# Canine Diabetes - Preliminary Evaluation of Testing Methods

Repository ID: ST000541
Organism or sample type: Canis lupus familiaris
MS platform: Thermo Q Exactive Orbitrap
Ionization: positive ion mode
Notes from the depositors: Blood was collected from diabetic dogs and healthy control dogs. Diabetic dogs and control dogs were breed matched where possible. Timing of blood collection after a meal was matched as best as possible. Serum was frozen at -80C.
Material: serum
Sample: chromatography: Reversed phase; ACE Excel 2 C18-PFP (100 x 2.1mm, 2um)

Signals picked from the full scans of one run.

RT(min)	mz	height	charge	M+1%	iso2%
8.16	749.382	2.1e5	1	40	-
8.16	263.114	2.1e5	3	48	-
8.16	130.509	1.7e5	-	-	-
8.16	97.991	5.5e5	-	-	-
8.16	83.517	2.2e5	-	-	-
8.18	747.857	3.2e5	2	84	-
8.19	89.507	1.2e6	-	-	-
8.19	299.138	4.9e5	-	-	-
8.19	267.120	2.8e5	1	13	-
8.19	248.221	2.2e5	1	15	-
8.20	83.517	2.1e5	-	-	-
8.20	564.358	1.9e5	1	38	-
8.21	234.058	1.2e6	1	13	4
8.21	249.243	2.3e5	-	-	-
8.21	295.150	1.9e5	1	16	-
8.21	211.094	1.7e5	-	-	-
8.22	82.022	4.8e5	-	-	-
8.23	170.117	8.9e5	1	11	-
8.23	148.061	8.9e5	-	-	-
8.23	188.128	8.9e5	1	11	-
8.23	127.046	3.9e5	-	-	-
8.23	136.052	3.6e5	-	-	-
8.23	139.571	3.3e5	-	-	-
8.23	269.135	1.6e5	1	11	-
8.23	196.094	1.0e6	1	8	-
8.23	210.110	8.9e5	1	9	-
8.23	213.599	8.2e5	2	20	-
8.23	253.085	6.4e5	1	11	-
8.23	84.064	4.0e5	-	-	-
8.23	155.546	3.9e5	2	14	-
8.23	193.086	3.2e5	2	17	-
8.23	294.112	2.2e5	-	-	-
8.23	145.057	2.0e5	-	-	-
8.23	218.076	1.7e5	-	-	-
8.23	307.141	5.2e5	-	-	-
8.24	79.018	4.1e5	-	-	-
8.25	263.138	2.7e5	1	16	-
8.26	79.018	3.8e5	-	-	-
8.26	137.031	7.5e5	-	-	-
8.27	146.036	4.2e5	-	-	-
8.27	178.057	2.9e5	-	-	-
8.27	76.039	2.2e5	-	-	-
8.27	91.054	2.2e5	-	-	-
8.28	134.060	3.5e5	1	8	-
8.28	133.052	1.8e5	1	13	-
8.28	132.044	1.7e5	-	-	-
8.28	334.016	4.7e5	1	14	5
8.28	102.063	1.8e5	-	-	-
8.29	83.517	1.9e5	-	-	-
8.29	317.148	2.2e5	1	19	-
8.29	79.018	4.0e5	-	-	-
8.30	82.022	5.5e5	-	-	-
8.31	116.071	3.8e5	-	-	-
8.31	83.517	2.1e5	-	-	-
8.31	89.507	1.2e6	-	-	-
8.31	334.139	1.7e5	1	24	-
8.32	90.507	1.8e5	-	-	-
8.33	192.101	2.7e5	1	13	-
8.33	95.044	2.0e5	-	-	-
8.34	271.114	4.3e5	1	11	-
8.34	79.018	4.0e5	-	-	-
8.34	137.132	2.0e5	1	6	-
8.34	102.008	1.9e5	-	-	-
8.36	82.022	5.6e5	-	-	-
8.36	70.012	1.1e6	-	-	-
8.36	234.131	3.1e5	1	20	-
8.37	79.018	3.7e5	-	-	-
8.37	186.112	1.9e5	1	7	-
8.37	180.080	4.3e5	1	18	-
8.37	209.114	3.5e5	1	11	-
8.38	169.122	1.8e5	1	19	-
8.38	83.517	2.3e5	-	-	-
8.39	89.507	1.2e6	-	-	-
8.39	194.115	1.1e6	-	-	-
8.39	168.109	1.8e5	2	22	-
8.40	82.537	4.7e5	-	-	-
8.40	83.517	2.1e5	-	-	-
8.40	295.114	3.8e5	1	19	-
8.40	99.014	2.9e5	-	-	-
8.41	172.133	6.2e5	-	-	-
8.41	205.097	3.4e5	1	13	8
8.41	251.185	2.7e5	1	16	-
8.42	169.076	1.3e6	1	12	-
8.42	273.166	3.7e5	1	14	-
8.42	89.507	1.2e6	-	-	-
8.42	204.123	2.2e5	1	12	-
8.43	271.114	4.3e5	1	15	-
8.43	209.091	1.7e5	-	-	-
8.43	82.022	5.3e5	-	-	-
8.44	95.044	2.3e5	-	-	-
8.44	83.517	1.9e5	-	-	-
8.44	192.065	4.7e5	1	10	-
8.45	118.068	4.5e5	1	6	9
8.45	160.079	3.8e5	1	9	7
8.45	188.073	2.2e5	-	-	-
8.45	184.059	2.2e5	2	16	-
8.45	164.074	9.6e5	1	7	5
8.45	130.050	9.2e5	1	6	-
8.45	147.047	6.9e5	-	-	-
8.45	152.038	6.2e5	2	11	-
8.45	143.032	4.1e5	-	-	-
8.46	79.018	3.4e5	-	-	-
8.46	88.076	2.5e5	-	-	-
8.46	357.235	1.8e5	2	31	-
8.46	89.507	1.2e6	-	-	-
8.47	82.022	5.1e5	-	-	-
8.47	83.517	2.2e5	-	-	-
8.48	82.022	6.0e5	-	-	-
8.49	207.159	2.8e5	1	13	-
8.49	270.079	4.6e5	1	16	-
8.49	317.149	3.4e5	1	26	-
8.49	229.141	2.4e5	1	13	-
8.50	79.018	3.4e5	-	-	-
8.50	141.532	1.8e5	-	-	-
8.50	459.256	1.7e5	1	28	-
8.51	129.007	7.1e5	-	-	-
8.51	150.023	6.2e5	2	13	-
8.51	127.526	5.0e5	-	-	-
8.51	170.034	3.5e5	-	-	-
8.51	83.517	2.1e5	-	-	-
8.51	138.013	1.3e6	-	-	-
8.51	88.039	4.7e5	-	-	-
8.51	197.008	3.9e5	2	14	-
8.51	318.049	1.7e5	1	15	-
8.51	116.034	6.8e5	1	6	-
8.51	132.029	6.5e5	1	7	-
8.51	160.024	4.5e5	-	-	-
8.51	313.070	2.9e5	-	-	-
8.51	213.018	2.8e5	-	-	-
8.51	256.078	2.5e5	-	-	-
8.51	228.990	1.9e5	-	-	-
8.52	186.112	3.5e5	1	11	-
8.52	283.114	3.8e5	1	14	-
8.53	82.022	5.6e5	-	-	-
8.53	83.517	2.0e5	-	-	-
8.54	79.018	3.4e5	-	-	-
8.54	89.507	1.3e6	-	-	-
8.55	79.018	3.4e5	-	-	-
8.55	175.096	2.2e5	-	-	-
8.56	157.086	4.8e5	1	8	-
8.56	148.052	1.1e6	-	-	-
8.56	168.565	2.0e5	2	17	-
8.56	82.022	6.2e5	-	-	-
8.57	83.517	2.2e5	-	-	-
8.58	89.507	1.3e6	-	-	-
8.59	263.105	2.5e5	1	12	-
8.59	79.018	3.1e5	-	-	-
8.59	251.102	7.0e5	1	12	-
8.59	95.044	2.4e5	-	-	-
8.61	79.018	3.3e5	-	-	-
8.61	186.018	1.7e5	-	-	-
8.62	138.055	6.4e5	1	9	-
8.62	120.044	5.0e5	-	-	-
8.63	102.007	2.9e5	-	-	-
8.63	89.507	1.3e6	-	-	-
8.64	363.237	2.5e5	1	23	-
8.64	83.517	2.1e5	-	-	-
8.65	271.115	4.6e5	1	14	-
8.66	89.507	1.2e6	-	-	-
8.66	194.081	2.9e5	1	12	-
8.67	79.018	3.1e5	-	-	-
8.68	139.052	8.3e5	-	-	-
8.68	329.156	2.5e5	1	22	-
8.68	83.517	2.3e5	-	-	-
8.68	89.507	1.2e6	-	-	-
8.69	164.558	2.8e5	2	13	-
8.69	111.537	5.4e5	-	-	-
8.69	79.018	3.2e5	-	-	-
8.69	82.022	6.3e5	-	-	-
8.69	283.115	2.1e5	1	13	-
8.69	90.507	1.9e5	-	-	-
8.69	73.532	1.8e5	-	-	-
8.71	363.237	6.7e5	1	24	-
8.71	221.609	3.1e5	2	27	-
8.71	90.507	1.6e5	-	-	-
8.72	241.104	3.9e5	1	13	-
8.72	113.059	2.2e5	-	-	-
8.72	83.517	2.2e5	-	-	-
8.73	169.086	3.1e5	1	9	-
8.73	102.008	2.8e5	-	-	-
8.74	83.517	2.1e5	-	-	-
8.74	90.507	2.0e5	-	-	-
8.75	79.018	3.5e5	-	-	-
8.75	89.060	3.9e5	-	-	-
8.76	82.022	5.7e5	-	-	-
8.76	188.128	1.8e5	-	-	-
8.76	111.080	2.3e5	-	-	-
8.76	194.175	1.9e5	-	-	-
8.76	130.086	1.8e5	-	-	-
8.76	208.190	3.2e5	1	11	-
8.76	171.101	2.9e5	1	11	-
8.76	142.122	2.1e5	1	6	-
8.77	89.060	4.7e5	1	3	-
8.77	164.552	3.9e5	2	20	-
8.77	166.086	2.8e5	1	12	-
8.77	130.562	2.6e5	-	-	-
8.77	121.557	2.1e5	-	-	-
8.77	162.091	1.6e5	-	-	-
8.77	142.070	9.4e5	-	-	-
8.77	144.038	3.6e5	-	-	-
